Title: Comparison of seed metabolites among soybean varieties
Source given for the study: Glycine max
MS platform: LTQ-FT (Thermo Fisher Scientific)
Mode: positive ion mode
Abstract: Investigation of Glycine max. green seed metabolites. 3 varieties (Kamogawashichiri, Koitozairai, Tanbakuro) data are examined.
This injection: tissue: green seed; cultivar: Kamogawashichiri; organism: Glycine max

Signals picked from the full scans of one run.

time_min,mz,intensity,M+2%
39.16,378.035,1.5e4,-
39.20,738.507,3.4e4,-
39.41,235.180,1.7e4,-
39.41,739.511,1.7e4,-
39.41,810.415,1.6e4,-
40.06,380.032,8.5e3,-
40.19,235.180,1.7e4,-
40.46,235.180,1.6e4,-
40.75,534.364,1.5e4,-
40.75,599.409,9.7e3,-
40.75,499.326,9.1e3,-
40.79,517.338,1.1e4,-
40.79,380.032,9.8e3,-
40.85,454.293,2.6e4,-
40.89,520.339,3.9e5,2
40.89,520.322,5.0e4,3
40.89,1039.671,2.4e4,23
40.89,521.354,1.7e4,9
40.89,260.166,1.7e4,-
40.89,260.170,1.1e4,-
40.89,260.168,1.0e4,-
40.92,521.324,1.1e4,-
41.05,235.180,1.9e4,-
41.82,235.181,1.6e4,-
42.04,235.180,1.9e4,-
42.19,520.322,1.4e4,-
42.19,520.351,1.1e4,23
42.23,520.340,9.3e4,3
42.39,235.180,1.8e4,-
42.69,235.181,1.5e4,-
43.25,235.181,1.7e4,-
43.33,380.032,1.1e4,-
43.37,583.415,9.1e3,-
43.41,775.536,2.7e4,-
43.41,1119.726,1.7e4,-
43.45,613.483,5.7e4,6
43.45,954.615,1.8e4,19
43.45,378.035,1.6e4,-
43.49,235.180,1.6e4,-
43.53,937.589,1.3e4,-
43.69,1118.722,2.7e4,-
43.69,380.032,1.1e4,-
43.81,235.180,1.7e4,-
44.01,235.181,1.5e4,-
44.22,235.180,1.8e4,-
44.22,338.342,1.7e4,-
44.87,235.180,1.9e4,-
45.29,378.035,1.4e4,-
45.79,235.180,1.8e4,-
45.89,235.181,1.4e4,-
46.17,235.180,1.8e4,-
46.21,380.032,1.0e4,-
46.58,380.032,1.0e4,-
46.82,235.181,1.6e4,-
46.87,712.536,1.2e4,-
47.69,235.180,1.8e4,-
47.73,391.284,2.6e4,-
48.13,740.523,4.9e4,-
48.17,1139.653,3.1e4,25
48.17,235.180,2.0e4,-
48.17,378.035,1.9e4,-
48.21,380.032,1.2e4,12
48.55,378.035,1.7e4,-
48.55,1132.741,9.9e3,-
48.59,235.181,1.8e4,-
49.16,235.180,1.8e4,-
49.43,235.180,1.7e4,-
49.70,235.180,1.5e4,-
49.70,380.032,1.1e4,-
50.15,235.181,1.6e4,-
50.24,235.180,1.8e4,-
50.93,235.180,1.8e4,-
51.48,235.180,1.9e4,-
51.99,235.181,1.6e4,-
52.04,380.032,1.2e4,-
52.13,235.180,1.9e4,-
52.21,380.032,1.1e4,-
52.30,235.181,1.6e4,-
52.56,235.180,1.9e4,-
52.72,376.038,2.3e4,-
52.76,378.035,1.9e4,67
52.93,235.181,1.8e4,-
52.97,873.581,1.0e4,-
53.34,871.574,4.0e4,-
53.34,235.180,1.9e4,-
53.80,235.180,1.8e4,-
53.84,1124.679,1.8e4,-
54.06,282.279,1.8e4,-
54.06,235.180,1.8e4,-
54.23,380.032,1.0e4,-
54.50,235.180,1.8e4,-
54.59,715.556,9.1e3,-
54.77,714.552,1.6e4,-
54.96,613.483,2.3e4,6
55.00,235.181,1.3e4,-
55.00,792.563,9.7e3,-
55.05,1132.741,1.9e4,31
55.32,235.180,1.9e4,-
55.76,235.180,1.7e4,-
56.08,1123.676,3.0e4,-
56.12,235.180,1.8e4,-
56.21,1123.708,1.0e4,23
56.43,235.180,1.7e4,-
56.48,380.032,1.0e4,-
56.57,714.552,1.3e4,13
56.69,966.435,2.5e5,-
56.69,966.184,2.4e5,-
56.69,773.549,2.0e5,-
56.69,773.349,1.8e5,-
56.69,773.148,1.5e5,-
56.69,784.954,1.5e5,-
56.69,980.440,1.4e5,-
56.69,980.690,1.4e5,-
56.69,773.750,1.3e5,-
56.69,784.754,1.2e5,-
56.69,784.553,9.5e4,-
56.69,785.154,8.7e4,-
56.69,1008.711,8.4e4,-
56.69,980.189,6.7e4,-
56.69,785.354,6.7e4,-
56.69,773.950,6.4e4,-
56.69,784.353,5.1e4,-
56.69,1008.461,4.0e4,-
56.69,966.372,3.1e4,-
56.69,773.308,2.8e4,-
56.69,773.574,2.7e4,-
56.69,773.509,2.6e4,-
56.69,773.108,2.1e4,-
56.69,808.171,2.1e4,-
56.69,980.474,1.9e4,-
56.69,784.577,1.7e4,-
56.69,980.907,1.6e4,-
56.69,981.007,1.4e4,-
56.69,967.935,1.2e4,-
56.69,785.178,1.1e4,-
56.69,483.077,1.1e4,-
56.69,483.085,1.0e4,-
56.69,966.808,8.8e3,-
56.69,807.418,8.4e3,-
56.72,784.511,1.6e4,-
56.72,784.597,1.0e4,-
56.72,785.112,1.0e4,-
